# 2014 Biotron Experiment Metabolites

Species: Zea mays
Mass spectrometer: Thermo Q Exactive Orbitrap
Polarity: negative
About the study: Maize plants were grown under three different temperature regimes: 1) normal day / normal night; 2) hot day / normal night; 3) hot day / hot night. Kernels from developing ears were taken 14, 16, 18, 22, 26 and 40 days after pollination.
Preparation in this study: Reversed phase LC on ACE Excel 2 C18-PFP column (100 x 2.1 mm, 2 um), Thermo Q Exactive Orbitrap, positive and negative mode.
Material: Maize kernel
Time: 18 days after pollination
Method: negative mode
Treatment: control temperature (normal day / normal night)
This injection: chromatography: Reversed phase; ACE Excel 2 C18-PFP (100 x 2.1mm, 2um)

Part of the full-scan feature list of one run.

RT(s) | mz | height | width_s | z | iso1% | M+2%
164 | 88.9785 | 4.3e4 | 5 | - | - | -
164 | 111.0086 | 7.6e4 | 5 | - | - | -
164 | 112.9726 | 3.6e4 | 4 | - | - | -
164 | 75.0081 | 1.6e5 | 23 | - | - | -
165 | 208.9374 | 3.4e4 | 48 | - | - | -
166 | 78.9585 | 4.3e4 | 29 | - | - | -
167 | 170.9442 | 3.6e4 | 26 | - | - | -
168 | 127.0037 | 3.6e4 | 18 | - | - | -
168 | 418.9022 | 5.7e4 | 81 | - | - | -
168 | 378.0970 | 4.2e4 | 18 | - | - | -
169 | 111.0086 | 6.5e4 | 2 | - | - | -
170 | 111.0086 | 6.2e4 | 2 | - | - | -
171 | 204.0877 | 4.0e4 | 17 | - | - | -
173 | 111.0086 | 6.5e4 | 7 | - | - | -
174 | 75.0082 | 1.7e5 | 38 | - | - | -
174 | 279.0385 | 5.0e4 | 18 | - | - | -
175 | 96.9597 | 2.4e5 | 6 | - | - | -
175 | 127.0036 | 3.9e4 | 4 | - | - | -
178 | 100.0036 | 1.3e5 | 9 | - | - | -
180 | 289.0672 | 2.2e5 | 18 | 1 | 13 | -
180 | 243.0620 | 3.0e5 | 18 | - | - | -
180 | 96.9597 | 2.4e5 | 13 | - | - | -
182 | 311.0498 | 4.5e4 | 16 | - | - | -
182 | 196.8940 | 4.2e4 | 300 | - | - | -
182 | 137.0357 | 2.6e5 | 16 | - | - | -
182 | 78.9585 | 3.9e4 | 12 | - | - | -
184 | 115.0400 | 2.2e5 | 20 | 1 | 6 | -
186 | 206.9725 | 6.0e4 | 266 | - | - | -
187 | 183.0271 | 4.0e4 | 18 | - | - | -
188 | 100.0036 | 1.3e5 | 13 | - | - | -
189 | 111.0086 | 6.1e4 | 12 | - | - | -
189 | 202.9413 | 3.8e4 | 62 | - | - | -
190 | 78.9585 | 4.0e4 | 33 | - | - | -
191 | 219.8927 | 3.3e4 | 9 | - | - | -
192 | 112.9723 | 3.4e4 | 1 | - | - | -
192 | 96.9597 | 2.4e5 | 16 | - | - | -
193 | 111.0085 | 5.4e4 | 5 | - | - | -
194 | 191.0558 | 4.2e4 | 16 | - | - | -
195 | 100.0036 | 1.2e5 | 14 | - | - | -
196 | 205.0353 | 3.5e4 | 20 | - | - | -
198 | 173.0088 | 2.0e5 | 14 | - | - | -
198 | 194.9914 | 6.6e4 | 13 | - | - | -
198 | 129.0194 | 3.0e5 | 16 | 1 | 6 | -
198 | 262.9781 | 5.0e4 | 11 | - | - | -
198 | 157.0144 | 3.3e4 | 16 | - | - | -
199 | 272.8897 | 3.7e4 | 238 | - | - | -
199 | 240.9962 | 3.5e4 | 12 | - | - | -
200 | 112.9724 | 4.5e4 | 7 | - | - | -
201 | 90.9933 | 6.8e4 | 3 | - | - | -
202 | 219.0142 | 3.7e4 | 14 | - | - | -
202 | 111.0086 | 5.6e4 | 5 | - | - | -
203 | 175.0244 | 9.8e4 | 15 | - | - | -
203 | 298.0695 | 5.6e4 | 23 | - | - | -
204 | 111.0085 | 6.0e4 | 2 | - | - | -
204 | 220.9392 | 1.4e5 | 226 | - | - | -
205 | 204.0511 | 3.9e4 | 14 | - | - | -
205 | 111.0085 | 5.1e4 | 1 | - | - | -
205 | 127.0036 | 3.6e4 | 46 | - | - | -
206 | 198.9180 | 7.4e4 | 255 | - | - | -
209 | 112.9822 | 5.0e4 | 9 | - | - | -
210 | 96.9597 | 2.1e5 | 5 | - | - | -
210 | 247.0258 | 4.1e4 | 12 | - | - | -
211 | 316.0415 | 3.6e5 | 15 | 1 | 12 | -
211 | 100.0036 | 1.2e5 | 74 | - | - | -
211 | 378.0112 | 6.3e4 | 14 | - | - | -
211 | 139.0035 | 4.2e4 | 17 | - | - | -
212 | 306.0127 | 4.2e4 | 15 | - | - | -
212 | 179.0382 | 1.7e5 | 12 | 1 | 8 | -
212 | 384.0284 | 9.4e4 | 15 | 1 | 18 | -
213 | 310.0245 | 8.4e4 | 14 | - | - | -
213 | 452.0164 | 3.4e4 | 13 | - | - | -
213 | 300.0254 | 6.2e4 | 15 | - | - | -
213 | 270.0358 | 4.2e4 | 14 | - | - | -
213 | 238.0252 | 3.8e4 | 13 | - | - | -
213 | 180.0663 | 3.1e5 | 15 | - | - | -
214 | 383.1218 | 8.5e4 | 9 | 1 | 21 | -
214 | 325.9963 | 6.6e4 | 14 | - | - | -
214 | 112.9723 | 3.7e4 | 6 | - | - | -
214 | 445.9996 | 3.5e4 | 15 | - | - | -
215 | 334.0042 | 6.0e4 | 14 | - | - | -
215 | 111.0085 | 5.6e4 | 25 | - | - | -
218 | 96.9597 | 2.1e5 | 24 | - | - | -
218 | 88.9966 | 3.9e4 | 4 | - | - | -
218 | 91.0126 | 3.7e4 | 4 | - | - | -
219 | 154.9465 | 5.9e4 | 282 | - | - | -
220 | 188.0564 | 7.5e4 | 15 | - | - | -
223 | 139.0035 | 4.4e4 | 115 | - | - | -
227 | 663.1100 | 1.7e5 | 17 | 1 | 26 | 8
227 | 204.9018 | 4.6e4 | 243 | - | - | -
227 | 708.1085 | 1.9e5 | 19 | - | - | -
227 | 662.1026 | 1.5e5 | 20 | - | - | -
227 | 730.0904 | 1.1e5 | 19 | - | - | -
228 | 540.0536 | 4.4e4 | 19 | 1 | 27 | -
228 | 685.0915 | 4.2e4 | 18 | - | - | -
229 | 176.9358 | 3.2e5 | 361 | - | - | -
229 | 709.1107 | 5.6e4 | 20 | - | - | -
231 | 112.9822 | 5.8e4 | 6 | - | - | -
231 | 90.9930 | 5.9e4 | 4 | - | - | -
231 | 78.9585 | 3.8e4 | 18 | - | - | -
232 | 111.0085 | 4.6e4 | 1 | - | - | -
232 | 88.9963 | 3.8e4 | 9 | - | - | -
235 | 178.9775 | 1.3e5 | 278 | - | - | -
236 | 75.0081 | 1.5e5 | 40 | - | - | -
236 | 111.0086 | 5.0e4 | 7 | - | - | -
236 | 219.0772 | 3.9e4 | 13 | - | - | -
237 | 112.9725 | 4.6e4 | 31 | - | - | -
239 | 96.9597 | 2.0e5 | 3 | - | - | -
239 | 266.9052 | 4.2e4 | 241 | - | - | -
240 | 78.9585 | 4.2e4 | 16 | - | - | -
240 | 111.0085 | 4.9e4 | 2 | - | - | -
241 | 170.9414 | 2.3e5 | 288 | - | - | -
241 | 128.9473 | 4.5e4 | 205 | - | - | -
242 | 328.8938 | 4.5e4 | 267 | - | - | -
243 | 188.9074 | 5.1e4 | 274 | - | - | -
243 | 191.9322 | 3.4e4 | 65 | - | - | -
244 | 111.0085 | 4.5e4 | 6 | - | - | -
244 | 170.9442 | 3.6e4 | 78 | - | - | -
246 | 173.9369 | 4.9e4 | 261 | - | - | -
247 | 199.9399 | 3.8e4 | 211 | - | - | -
249 | 111.0086 | 5.2e4 | 6 | - | - | -
251 | 144.9422 | 7.5e4 | 299 | - | - | -
251 | 260.0229 | 3.8e4 | 24 | - | - | -
252 | 112.9822 | 4.5e4 | 3 | - | - | -
252 | 117.0556 | 1.4e5 | 13 | - | - | -
253 | 146.9610 | 2.1e5 | 181 | - | - | -
253 | 185.0428 | 4.7e4 | 12 | - | - | -
254 | 186.9647 | 7.2e4 | 236 | - | - | -
254 | 88.9971 | 3.8e4 | 2 | - | - | -
255 | 75.0082 | 1.5e5 | 11 | - | - | -
257 | 150.9628 | 5.8e4 | 211 | - | - | -
257 | 92.0066 | 1.6e5 | 53 | - | - | -
258 | 84.9902 | 1.7e5 | 232 | - | - | -
259 | 111.0085 | 5.1e4 | 8 | - | - | -
259 | 96.9597 | 2.1e5 | 23 | - | - | -
260 | 101.0241 | 1.0e5 | 84 | - | - | -
261 | 222.9475 | 3.8e4 | 95 | - | - | -
263 | 128.9805 | 7.8e4 | 212 | - | - | -
263 | 88.9967 | 4.6e4 | 1 | - | - | -
263 | 111.0085 | 4.9e4 | 5 | - | - | -
263 | 78.9585 | 4.0e4 | 36 | - | - | -
266 | 125.0243 | 5.8e4 | 137 | - | - | -
267 | 150.9826 | 3.7e4 | 184 | - | - | -
267 | 284.9171 | 5.6e4 | 146 | - | - | -
267 | 111.0085 | 4.9e4 | 3 | - | - | -
268 | 89.0097 | 3.4e4 | 6 | - | - | -
268 | 88.9785 | 5.6e4 | 5 | - | - | -
268 | 112.9726 | 3.8e4 | 3 | - | - | -
269 | 196.9207 | 1.6e5 | 208 | - | - | -
269 | 268.9521 | 9.9e4 | 197 | - | - | -
269 | 232.9023 | 8.1e4 | 230 | - | - | -
270 | 111.0085 | 4.1e4 | 2 | - | - | -
271 | 75.0081 | 1.5e5 | 46 | - | - | -
271 | 148.9435 | 3.4e4 | 119 | - | - | -
273 | 174.9339 | 5.3e4 | 209 | - | - | -
273 | 142.9466 | 3.7e4 | 199 | - | - | -
273 | 197.9398 | 1.3e5 | 295 | - | - | -
273 | 111.0085 | 4.1e4 | 3 | - | - | -
274 | 200.9329 | 9.7e4 | 293 | - | - | -
274 | 112.9724 | 6.0e4 | 6 | - | - | -
276 | 111.0085 | 4.7e4 | 2 | - | - | -
276 | 112.9822 | 6.2e4 | 32 | - | - | -
277 | 208.9167 | 3.3e4 | 298 | - | - | -
277 | 90.9931 | 6.8e4 | 1 | - | - | -
279 | 223.0645 | 3.7e4 | 17 | - | - | -
280 | 88.9968 | 4.6e4 | 9 | - | - | -
281 | 204.0876 | 4.1e4 | 15 | - | - | -
282 | 246.9448 | 2.4e5 | 219 | - | - | -
282 | 218.9458 | 2.3e5 | 218 | - | - | -
283 | 262.9354 | 1.3e5 | 209 | - | - | -
283 | 314.9322 | 1.0e5 | 210 | - | - | -
283 | 199.9358 | 8.8e4 | 281 | - | - | -
283 | 178.9832 | 5.3e4 | 140 | - | - | -
283 | 170.9442 | 4.0e4 | 60 | - | - | -
284 | 188.9126 | 1.7e5 | 218 | - | - | -
284 | 334.9107 | 1.3e5 | 297 | - | - | -
284 | 256.9005 | 5.3e4 | 216 | - | - | -
284 | 240.9103 | 6.5e4 | 133 | - | - | -
284 | 134.9935 | 4.3e4 | 62 | - | - | -
284 | 111.0085 | 4.1e4 | 4 | - | - | -
285 | 264.9077 | 4.2e4 | 145 | - | - | -
285 | 262.8920 | 3.4e4 | 106 | - | - | -
285 | 201.9683 | 8.2e4 | 207 | - | - | -
285 | 201.9322 | 3.5e4 | 223 | - | - | -
286 | 111.0085 | 4.7e4 | 10 | - | - | -
288 | 228.9597 | 1.3e5 | 210 | - | - | -
288 | 157.9786 | 4.0e4 | 181 | - | - | -
288 | 408.1439 | 3.3e4 | 17 | - | - | -
290 | 88.9967 | 4.8e4 | 5 | - | - | -
290 | 265.0929 | 4.1e4 | 19 | - | - | -
291 | 221.0044 | 6.2e4 | 12 | - | - | -
292 | 96.9597 | 2.0e5 | 32 | - | - | -
292 | 199.0224 | 8.1e4 | 12 | - | - | -
292 | 220.9236 | 3.5e4 | 235 | - | - | -
293 | 222.9195 | 5.7e4 | 274 | - | - | -
293 | 290.9347 | 7.8e4 | 199 | - | - | -
295 | 100.0036 | 1.1e5 | 19 | - | - | -
297 | 78.9585 | 4.0e4 | 10 | - | - | -
297 | 242.9057 | 4.4e4 | 110 | - | - | -
298 | 312.9419 | 2.5e5 | 225 | - | - | -
298 | 224.9630 | 1.8e5 | 217 | - | - | -
298 | 208.9466 | 9.7e4 | 238 | - | - | -
298 | 308.9153 | 1.1e5 | 221 | - | - | -
298 | 170.9214 | 8.2e4 | 208 | - | - | -
299 | 248.9184 | 1.1e5 | 280 | - | - | -
301 | 100.0036 | 1.1e5 | 7 | - | - | -
301 | 424.9193 | 7.3e4 | 135 | - | - | -
301 | 376.9022 | 5.8e4 | 216 | - | - | -
302 | 306.9259 | 1.5e5 | 225 | 1 | 8 | -
302 | 334.9241 | 4.1e4 | 121 | - | - | -
302 | 112.9723 | 3.5e4 | 4 | - | - | -
302 | 152.9585 | 1.2e5 | 212 | - | - | -
303 | 172.9403 | 8.6e4 | 220 | - | - | -
303 | 144.9230 | 4.5e4 | 213 | - | - | -
303 | 194.9245 | 3.6e4 | 150 | - | - | -
303 | 352.9050 | 3.5e4 | 65 | - | - | -
303 | 178.9576 | 9.8e4 | 218 | - | - | -
303 | 322.8977 | 3.6e4 | 109 | - | - | -
305 | 111.0085 | 4.6e4 | 9 | - | - | -
305 | 78.9585 | 3.8e4 | 15 | - | - | -
305 | 75.0081 | 1.3e5 | 5 | - | - | -
305 | 146.9466 | 9.5e4 | 225 | - | - | -
306 | 266.9233 | 1.0e5 | 291 | - | - | -
307 | 96.9597 | 2.0e5 | 16 | - | - | -
308 | 112.9726 | 4.4e4 | 6 | - | - | -
309 | 88.9784 | 4.9e4 | 6 | - | - | -
309 | 112.9822 | 4.7e4 | 7 | - | - | -
309 | 89.9909 | 1.6e5 | 2 | - | - | -
310 | 75.0082 | 1.3e5 | 10 | - | - | -
311 | 196.9410 | 1.4e5 | 295 | - | - | -
311 | 276.9339 | 3.6e4 | 175 | - | - | -
311 | 204.0877 | 4.1e4 | 19 | - | - | -
312 | 402.8982 | 4.4e4 | 220 | - | - | -
315 | 92.0066 | 1.6e5 | 6 | - | - | -
315 | 286.9335 | 5.0e4 | 195 | - | - | -
315 | 111.0085 | 4.4e4 | 11 | - | - | -
317 | 142.9749 | 4.6e4 | 427 | - | - | -
318 | 316.9058 | 3.5e4 | 176 | - | - | -
321 | 240.9282 | 1.8e5 | 218 | - | - | -
322 | 96.9597 | 2.1e5 | 14 | - | - | -
323 | 223.0645 | 8.4e4 | 20 | - | - | -
323 | 90.9936 | 5.4e4 | 9 | - | - | -
324 | 88.9967 | 4.8e4 | 9 | - | - | -
324 | 78.9585 | 3.8e4 | 11 | - | - | -
324 | 91.0126 | 3.7e4 | 10 | - | - | -
325 | 88.9780 | 3.9e4 | 3 | - | - | -
326 | 111.0085 | 4.7e4 | 3 | - | - | -
328 | 171.9411 | 7.2e4 | 278 | - | - | -
328 | 112.9723 | 3.9e4 | 8 | - | - | -
328 | 112.9822 | 5.8e4 | 10 | - | - | -
328 | 250.0578 | 4.7e4 | 20 | - | - | -
329 | 75.0081 | 1.4e5 | 15 | - | - | -
329 | 134.9935 | 3.3e4 | 15 | - | - | -
331 | 96.9597 | 2.0e5 | 10 | - | - | -
332 | 111.0085 | 4.6e4 | 5 | - | - | -
336 | 111.0085 | 3.5e4 | 1 | - | - | -
337 | 96.9597 | 1.9e5 | 5 | - | - | -
339 | 111.0085 | 4.6e4 | 3 | - | - | -
339 | 134.9934 | 3.7e4 | 8 | - | - | -
341 | 146.9610 | 2.0e5 | 53 | - | - | -
342 | 100.0036 | 1.5e5 | 30 | - | - | -
343 | 112.9720 | 4.4e4 | 10 | - | - | -
343 | 90.9935 | 3.4e4 | 6 | - | - | -
344 | 96.9597 | 2.0e5 | 7 | - | - | -
344 | 101.0240 | 7.9e4 | 8 | - | - | -
344 | 88.9782 | 4.5e4 | 8 | - | - | -
347 | 100.0036 | 1.3e5 | 2 | - | - | -
347 | 78.9585 | 4.4e4 | 24 | - | - | -
349 | 91.0124 | 3.8e4 | 8 | - | - | -
350 | 111.0085 | 4.8e4 | 11 | - | - | -
350 | 96.9597 | 2.0e5 | 4 | - | - | -
353 | 101.0241 | 8.2e4 | 69 | - | - | -
353 | 118.0144 | 3.9e4 | 56 | - | - | -
353 | 75.0081 | 1.6e5 | 31 | - | - | -
354 | 92.0066 | 1.6e5 | 39 | - | - | -
354 | 100.0036 | 1.9e5 | 13 | - | - | -
354 | 90.9920 | 6.8e4 | 10 | - | - | -
354 | 111.0086 | 4.6e4 | 7 | - | - | -
354 | 243.0504 | 3.3e4 | 13 | - | - | -
355 | 380.0814 | 6.3e4 | 11 | 1 | 11 | -
355 | 88.0035 | 1.1e5 | 30 | - | - | -
355 | 129.0194 | 4.6e4 | 126 | - | - | -
356 | 302.0657 | 7.7e4 | 10 | 1 | 14 | 36
356 | 266.0895 | 5.3e4 | 7 | - | - | -
357 | 96.9597 | 2.1e5 | 6 | - | - | -
357 | 78.9585 | 3.7e4 | 27 | - | - | -
359 | 91.0125 | 3.9e4 | 8 | - | - | -
359 | 90.9935 | 4.5e4 | 6 | - | - | -
360 | 112.9723 | 5.0e4 | 6 | - | - | -
361 | 92.0066 | 1.6e5 | 6 | - | - | -
362 | 100.0036 | 1.8e5 | 4 | - | - | -
364 | 103.0033 | 5.1e4 | 48 | - | - | -
365 | 117.0556 | 2.3e5 | 9 | - | - | -
365 | 112.9822 | 7.2e4 | 10 | - | - | -
365 | 185.0428 | 5.7e4 | 7 | - | - | -
365 | 96.9597 | 2.1e5 | 3 | - | - | -
365 | 111.0086 | 3.7e4 | 3 | - | - | -
366 | 75.0082 | 1.5e5 | 2 | - | - | -
366 | 100.0036 | 1.9e5 | 3 | - | - | -
366 | 277.0924 | 6.3e4 | 8 | - | - | -
366 | 191.0195 | 3.4e4 | 31 | - | - | -
367 | 567.9157 | 4.5e4 | 95 | - | - | -
368 | 111.0087 | 4.4e4 | 3 | - | - | -
370 | 75.0081 | 1.5e5 | 12 | - | - | -
371 | 96.9597 | 2.1e5 | 4 | - | - | -
371 | 100.0036 | 1.6e5 | 4 | - | - | -
371 | 130.0144 | 6.8e4 | 46 | - | - | -
371 | 173.0816 | 5.7e4 | 5 | - | - | -
371 | 90.9919 | 3.6e4 | 7 | - | - | -
371 | 88.0035 | 1.4e5 | 27 | - | - | -
372 | 90.9936 | 3.7e4 | 7 | - | - | -
372 | 111.0086 | 4.1e4 | 7 | - | - | -
373 | 341.0909 | 1.7e5 | 7 | 1 | 13 | -
374 | 409.0780 | 3.9e4 | 5 | - | - | -
374 | 744.0830 | 3.7e4 | 13 | - | - | -
375 | 131.0348 | 1.4e5 | 8 | - | - | -
375 | 96.9597 | 2.2e5 | 41 | - | - | -
375 | 371.5376 | 6.9e4 | 17 | 2 | 31 | -
376 | 267.0731 | 2.0e5 | 5 | 1 | 9 | -
376 | 335.0604 | 5.6e4 | 5 | - | - | -
376 | 112.9725 | 5.1e4 | 8 | - | - | -
377 | 111.0086 | 3.8e4 | 2 | - | - | -
379 | 84.0085 | 6.3e4 | 60 | - | - | -
380 | 218.1032 | 7.0e4 | 4 | - | - | -
380 | 686.0979 | 5.9e4 | 10 | - | - | -
380 | 111.0085 | 3.9e4 | 2 | - | - | -
380 | 664.1185 | 2.3e5 | 11 | 1 | 27 | 8
380 | 91.0127 | 3.4e4 | 6 | - | - | -
380 | 92.0066 | 1.7e5 | 18 | - | - | -
380 | 182.0460 | 1.3e5 | 7 | 1 | 11 | -
380 | 98.0243 | 9.3e4 | 270 | - | - | -
381 | 294.0294 | 3.7e4 | 6 | - | - | -
381 | 164.0714 | 7.9e4 | 6 | - | - | -
381 | 310.0014 | 4.7e4 | 6 | - | - | -
382 | 232.0590 | 1.5e5 | 5 | 1 | 10 | -
382 | 295.1033 | 1.1e5 | 4 | 1 | 12 | -
382 | 350.0713 | 2.8e5 | 4 | 1 | 14 | -
382 | 362.0508 | 1.3e5 | 5 | 1 | 12 | -
382 | 328.0900 | 9.2e4 | 4 | 1 | 10 | -
382 | 418.0595 | 8.0e4 | 4 | 1 | 17 | -
382 | 300.0463 | 5.0e4 | 6 | - | - | -
382 | 111.0086 | 3.9e4 | 3 | - | - | -
382 | 90.9938 | 3.7e4 | 9 | - | - | -
382 | 318.0090 | 3.3e4 | 5 | - | - | -
383 | 441.1241 | 6.6e4 | 5 | 1 | 20 | -
383 | 384.0318 | 3.8e4 | 4 | - | - | -
385 | 137.0355 | 3.8e4 | 60 | - | - | -
385 | 111.0085 | 3.6e4 | 2 | - | - | -
385 | 272.4413 | 3.5e4 | 63 | - | - | -
385 | 78.9585 | 3.8e4 | 21 | - | - | -
385 | 138.0559 | 3.5e4 | 6 | - | - | -
385 | 146.9610 | 1.7e5 | 6 | - | - | -
386 | 155.9913 | 4.8e4 | 73 | - | - | -
386 | 111.0086 | 3.3e4 | 2 | - | - | -
388 | 174.9339 | 4.4e4 | 86 | - | - | -
388 | 113.0171 | 3.6e4 | 9 | - | - | -
388 | 91.0126 | 3.9e4 | 14 | - | - | -
389 | 88.0035 | 1.4e5 | 77 | - | - | -
389 | 112.9724 | 5.5e4 | 8 | - | - | -
392 | 182.8962 | 3.6e4 | 115 | - | - | -
392 | 75.0081 | 1.5e5 | 18 | - | - | -
394 | 180.8994 | 9.6e4 | 337 | - | - | -
394 | 257.0775 | 9.6e4 | 4 | - | - | -
394 | 303.0835 | 4.9e4 | 4 | 1 | 19 | -
394 | 462.0663 | 1.7e5 | 4 | 1 | 17 | -
395 | 484.0481 | 5.4e4 | 4 | - | - | -
395 | 544.8889 | 9.9e4 | 104 | - | - | -
396 | 113.0180 | 3.3e4 | 12 | - | - | -
396 | 279.1081 | 4.7e4 | 4 | - | - | -
396 | 538.1270 | 1.4e5 | 4 | 1 | 23 | 10
396 | 100.0036 | 1.3e5 | 62 | - | - | -
396 | 560.1086 | 5.6e4 | 4 | - | - | -
397 | 401.1092 | 5.0e4 | 4 | 1 | 17 | -
397 | 112.9545 | 3.3e4 | 15 | - | - | -
397 | 344.0987 | 4.7e4 | 4 | - | - | -
397 | 90.9935 | 3.3e4 | 3 | - | - | -
397 | 111.0086 | 6.4e4 | 5 | - | - | -
398 | 152.9783 | 4.1e5 | 427 | 1 | 3 | -
398 | 558.0931 | 2.1e5 | 4 | 1 | 19 | -
398 | 580.0755 | 7.9e4 | 4 | 1 | 28 | -
400 | 271.9407 | 1.7e5 | 118 | - | - | -
400 | 146.9610 | 1.7e5 | 17 | - | - | -
400 | 287.0996 | 1.3e5 | 4 | 1 | 12 | -
400 | 355.0862 | 4.6e4 | 4 | - | - | -
400 | 241.0938 | 3.4e4 | 4 | - | - | -
400 | 200.0565 | 7.0e4 | 13 | - | - | -
400 | 345.0823 | 6.9e4 | 4 | 1 | 18 | -
400 | 299.0768 | 5.0e4 | 4 | - | - | -
401 | 156.0666 | 3.5e5 | 16 | - | - | -
401 | 297.0568 | 1.4e5 | 5 | 1 | 13 | -
401 | 230.9559 | 1.1e5 | 403 | - | - | -
401 | 112.9534 | 4.0e4 | 13 | - | - | -
401 | 612.8752 | 3.4e4 | 96 | - | - | -
403 | 279.1081 | 9.5e4 | 4 | 1 | 15 | -
403 | 384.0928 | 6.0e4 | 4 | - | - | -
403 | 140.0352 | 3.9e4 | 19 | - | - | -
403 | 264.0724 | 3.4e4 | 13 | - | - | -
404 | 292.0413 | 5.0e4 | 12 | - | - | -
404 | 224.0537 | 1.4e5 | 13 | - | - | -
404 | 482.9616 | 8.8e4 | 99 | - | - | -
404 | 321.0729 | 3.3e4 | 5 | - | - | -
